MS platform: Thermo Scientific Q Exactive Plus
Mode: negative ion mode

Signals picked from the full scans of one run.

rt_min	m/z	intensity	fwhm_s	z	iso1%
0.83	819.293	2.0e5	4	-	-
0.84	459.136	9.0e5	3	-	-
0.84	114.056	8.8e5	4	-	-
0.84	184.073	8.8e5	3	-	-
0.84	281.088	8.5e5	3	-	-
0.84	190.036	8.1e5	2	-	-
0.84	194.997	7.9e5	2	-	-
0.84	221.067	7.7e5	5	-	-
0.84	265.056	7.5e5	3	-	-
0.84	193.072	7.4e5	3	-	-
0.84	501.146	7.3e5	2	-	-
0.84	445.156	7.2e5	3	-	-
0.84	215.056	7.1e5	3	-	-
0.84	233.067	6.9e5	4	-	-
0.84	197.022	6.6e5	5	-	-
0.84	305.088	6.6e5	4	-	-
0.84	249.062	6.6e5	5	-	-
0.84	647.203	6.3e5	2	-	-
0.84	227.067	6.2e5	5	-	-
0.84	485.151	6.2e5	3	-	-
0.84	473.151	6.0e5	3	-	-
0.84	339.093	6.0e5	5	-	-
0.84	305.135	5.9e5	3	-	-
0.84	429.125	5.9e5	5	-	-
0.84	989.357	5.9e5	4	-	-
0.84	171.041	5.8e5	8	-	-
0.84	325.078	5.8e5	5	-	-
0.84	387.060	5.6e5	2	-	-
0.84	311.098	5.6e5	3	-	-
0.84	314.136	5.5e5	2	-	-
0.84	1017.354	5.4e5	3	-	-
0.84	533.173	5.3e5	5	-	-
0.84	288.109	5.0e5	4	-	-
0.84	521.128	4.9e5	4	-	-
0.84	353.109	4.7e5	2	-	-
0.84	280.104	4.6e5	4	-	-
0.84	683.180	4.4e5	5	-	-
0.84	399.115	4.3e5	3	-	-
0.84	333.130	4.2e5	4	-	-
0.84	216.088	4.1e5	4	-	-
0.84	167.002	4.0e5	4	-	-
0.84	355.125	3.6e5	2	-	-
0.84	354.104	3.6e5	6	-	-
0.84	181.071	3.4e5	5	-	-
0.84	225.007	3.3e5	4	-	-
0.84	760.260	3.1e5	5	-	-
0.84	261.073	3.0e5	4	-	-
0.84	384.151	2.7e5	3	-	-
0.84	1151.394	2.6e5	5	-	-
0.84	259.094	2.6e5	7	-	-
0.84	262.093	2.5e5	4	-	-
0.84	577.198	2.5e5	3	-	-
0.84	216.099	2.4e5	7	-	-
0.84	158.082	2.2e5	5	-	-
0.84	248.078	2.0e5	6	-	-
0.84	259.130	2.0e5	6	-	-
0.86	218.067	7.2e5	6	-	-
0.86	204.088	7.0e5	3	-	-
0.86	809.279	5.9e5	5	-	-
0.86	350.145	5.4e5	2	-	-
0.86	200.056	5.3e5	8	-	-
0.86	213.125	4.6e5	7	-	-
0.86	189.040	4.3e5	5	-	-
0.86	283.103	3.6e5	8	-	-
0.86	158.046	3.6e5	6	-	-
0.86	225.052	3.5e5	4	-	-
0.86	256.094	3.2e5	3	-	-
0.86	257.078	3.0e5	3	-	-
0.86	232.083	2.9e5	7	-	-
0.86	971.346	2.8e5	3	-	-
0.86	293.088	2.6e5	5	-	-
0.86	223.028	2.4e5	5	-	-
0.86	142.051	2.2e5	12	-	-
0.87	157.014	7.8e5	3	-	-
0.87	222.041	7.2e5	4	-	-
0.87	173.009	4.1e5	3	-	-
0.87	411.115	2.2e5	4	-	-
0.88	239.077	8.4e5	5	-	-
0.88	89.021	4.2e5	5	-	-
0.89	457.156	8.6e5	4	-	-
0.89	201.038	5.3e5	3	-	-
0.89	285.084	5.3e5	5	-	-
0.89	172.986	4.7e5	4	-	-
0.89	333.094	4.0e5	5	-	-
0.89	377.120	3.9e5	4	-	-
0.89	218.982	3.6e5	4	-	-
0.89	247.031	3.4e5	3	-	-
0.89	385.135	3.4e5	3	-	-
0.89	263.008	3.2e5	3	-	-
0.89	185.045	2.7e5	5	-	-
0.89	203.005	2.4e5	4	-	-
0.89	575.183	2.1e5	5	-	-
0.89	252.081	2.1e5	6	-	-
0.89	392.120	2.0e5	4	-	-
0.89	214.996	1.8e5	3	-	-
0.89	88.997	1.8e5	3	-	-
0.89	549.202	1.8e5	3	-	-
0.89	194.050	1.8e5	6	-	-
0.89	274.033	1.8e5	5	-	-
0.89	367.124	1.1e5	5	-	-
0.89	156.999	9.2e4	5	-	-
0.91	261.038	5.7e5	4	1	30
0.91	267.109	5.3e5	4	-	-
0.91	179.002	4.6e5	3	-	-
0.91	338.109	3.8e5	7	-	-
0.91	305.064	3.8e5	3	-	-
0.91	173.045	3.6e5	7	-	-
0.91	277.119	3.1e5	9	-	-
0.91	186.077	3.0e5	4	-	-
0.91	331.115	2.6e5	6	-	-
0.91	375.141	1.7e5	4	-	-
0.91	170.046	1.5e5	8	-	-
0.91	319.043	1.4e5	5	-	-
0.91	153.032	1.2e5	8	-	-
0.91	94.030	1.0e5	7	-	-
0.92	185.009	6.0e5	3	-	-
0.92	130.051	5.7e5	6	-	-
0.92	245.007	4.2e5	5	-	-
0.92	289.033	4.1e5	3	-	-
0.92	214.072	4.0e5	5	-	-
0.92	138.020	2.8e5	8	-	-
0.92	239.068	2.0e5	7	-	-
0.92	162.049	1.9e5	11	-	-
0.92	194.046	1.2e5	3	-	-
0.92	442.128	1.2e5	4	-	-
0.92	229.020	9.6e4	5	-	-
0.93	99.009	7.4e5	6	-	-
0.93	188.093	6.1e5	8	-	-
0.93	211.072	4.4e5	7	-	-
0.93	122.025	3.6e5	9	-	-
0.93	287.088	3.2e5	9	-	-
0.93	253.131	2.6e5	8	-	-
0.93	157.051	1.7e5	5	-	-
0.93	302.028	1.5e5	5	-	-
0.93	147.036	1.5e5	3	-	-
0.93	288.997	1.3e5	4	-	-
0.93	603.177	9.7e4	5	-	-
0.93	359.109	7.8e4	4	-	-
0.95	125.036	6.9e5	8	-	-
0.95	273.002	4.9e5	5	-	-
0.95	184.062	4.0e5	7	-	-
0.95	196.025	1.9e5	6	-	-
0.95	257.028	1.7e5	5	-	-
0.95	302.052	1.4e5	3	-	-
0.95	303.012	1.4e5	5	-	-
0.95	200.972	9.0e4	6	-	-
0.95	242.991	8.0e4	4	-	-
0.96	311.088	1.8e5	8	-	-
0.96	179.038	1.4e5	8	-	-
0.96	184.994	1.3e5	5	-	-
0.96	117.154	8.0e4	4	-	-
0.96	232.028	8.0e4	8	-	-
0.97	254.067	2.1e5	9	-	-
0.97	277.086	1.0e5	10	-	-
0.97	200.981	8.4e4	5	-	-
0.97	258.146	7.2e4	6	-	-
0.98	207.087	1.9e5	7	-	-
0.98	218.013	8.7e4	7	-	-
1.00	218.103	2.1e5	7	-	-
1.03	116.929	3.3e5	164	-	-
1.07	151.026	8.1e5	2	-	-
1.07	174.956	6.3e5	5	1	3
1.07	158.979	5.8e5	5	1	12
1.07	224.041	7.1e4	10	-	-
1.11	198.936	4.2e5	16	-	-
1.11	146.966	1.8e5	12	-	-
1.12	190.929	2.2e5	15	-	-
1.18	207.931	2.9e5	13	-	-
1.20	87.009	7.8e5	8	-	-
1.22	146.939	1.4e5	15	-	-
1.23	115.004	4.8e5	6	1	4
1.23	235.926	3.0e5	9	1	4
1.23	217.992	7.6e4	5	-	-
1.24	232.939	8.1e4	5	-	-
1.26	549.167	5.1e5	3	-	-
1.27	295.067	8.9e5	3	-	-
1.27	238.072	8.2e5	2	1	13
1.27	202.072	8.2e5	4	-	-
1.27	164.064	8.2e5	3	-	-
1.27	531.156	8.1e5	3	1	22
1.27	175.025	8.1e5	3	-	-
1.27	225.063	8.0e5	3	-	-
1.27	289.068	7.8e5	4	1	21
1.27	471.135	7.6e5	3	-	-
1.27	515.125	7.5e5	3	-	-
1.27	119.035	7.3e5	4	-	-
1.27	138.020	6.9e5	3	-	-
1.27	216.051	6.8e5	3	-	-
1.27	241.058	6.8e5	2	-	-
1.27	103.004	6.8e5	3	-	-
1.27	172.061	6.7e5	4	-	-
1.27	693.209	6.7e5	3	1	37
1.27	152.023	6.6e5	2	-	-
1.27	187.072	6.4e5	3	-	-
1.27	371.119	6.3e5	4	1	14
1.27	261.145	5.9e5	3	-	-
1.27	461.151	5.6e5	3	-	-
1.27	251.077	5.6e5	3	-	-
1.27	307.043	5.3e5	2	-	-
1.27	159.030	5.2e5	3	-	-
